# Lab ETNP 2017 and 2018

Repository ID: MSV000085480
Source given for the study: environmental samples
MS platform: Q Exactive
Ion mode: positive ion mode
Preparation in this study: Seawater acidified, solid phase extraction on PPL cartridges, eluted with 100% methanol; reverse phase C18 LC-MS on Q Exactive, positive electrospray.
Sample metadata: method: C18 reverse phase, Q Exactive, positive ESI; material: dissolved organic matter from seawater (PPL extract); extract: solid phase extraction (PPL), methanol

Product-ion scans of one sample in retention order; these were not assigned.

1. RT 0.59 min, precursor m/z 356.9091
Short [≤ 10 %] | 176.9923 195.0027 203.0525 265.0091 282.9794 300.9893
Medium [10–40 %] | 288.9214
Tall [> 40 %] | 90.9766 220.9346

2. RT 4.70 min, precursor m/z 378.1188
Short [≤ 10 %] | 96.0808 219.0471
Medium [10–40 %] | 330.1157 378.1182
Tall [> 40 %] | 302.1206

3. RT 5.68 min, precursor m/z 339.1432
Medium [10–40 %] | 85.0648 119.0853 147.0804 159.0804 161.0962 180.1382 187.1119 201.0909 233.1165 275.1274 279.1225 289.1776 321.1329
Tall [> 40 %] | 97.0647 173.0960 215.1073 257.1534 261.1115 275.1636 307.1892 322.1717 339.1406

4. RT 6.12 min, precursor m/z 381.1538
Medium [10–40 %] | 123.0804 157.1013 173.0958 211.1123 215.1065 229.1227 243.1013 243.1387 257.1163 257.1526 271.1314 285.1158 285.1441 303.1210 303.1580 317.1376 321.1320 345.1686 349.1279 363.1390 363.1838
Tall [> 40 %] | 381.1510

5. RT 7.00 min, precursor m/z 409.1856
Medium [10–40 %] | 135.0801 157.1016 161.0967 173.0959 208.0604 225.1270 243.1380 267.1368 271.1326 285.1479 299.1635 313.1432 317.1389 331.1539 345.1688 359.1490 373.1638 377.1624 391.1726
Tall [> 40 %] | 178.0861 222.0760 409.1902

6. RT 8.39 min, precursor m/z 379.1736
Short [≤ 10 %] | 81.0699 109.0646 109.1012 119.0854 143.0852 145.1009 157.1010 171.1164 173.0961 227.1071 241.1219 243.1375 259.1342 283.1686 287.1633 301.1793 315.1582 329.1737 347.1847 361.2009
Medium [10–40 %] | 255.1374
Tall [> 40 %] | 379.1722

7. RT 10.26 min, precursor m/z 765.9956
Tall [> 40 %] | 79.0543 81.0699 91.0541 93.0700 105.0698 107.0855 117.0699 119.0855 129.0698 131.0855 133.1010 143.0854 145.1011 157.1013 159.1168 169.1006 171.1166 183.1166 197.1320 263.1785 281.1897 313.2153

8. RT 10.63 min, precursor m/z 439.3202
Medium [10–40 %] | 187.1116
Tall [> 40 %] | 79.0544 81.0699 91.0543 93.0699 95.0856 105.0700 107.0854 109.1009 117.0695 119.0855 121.1012 129.0699 131.0858 143.0857 157.1009 159.0805 169.1012 185.1322 227.1994 228.2040 439.3237

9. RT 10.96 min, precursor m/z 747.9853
Tall [> 40 %] | 81.0700 91.0542 93.0699 117.0699 119.0855 129.0697 131.0855 133.1011 135.0804 141.0697 143.0858 145.1011 157.1012 169.1012 183.1166 195.1167 197.1324 209.1331 235.1488 261.1640 279.1740 281.1895
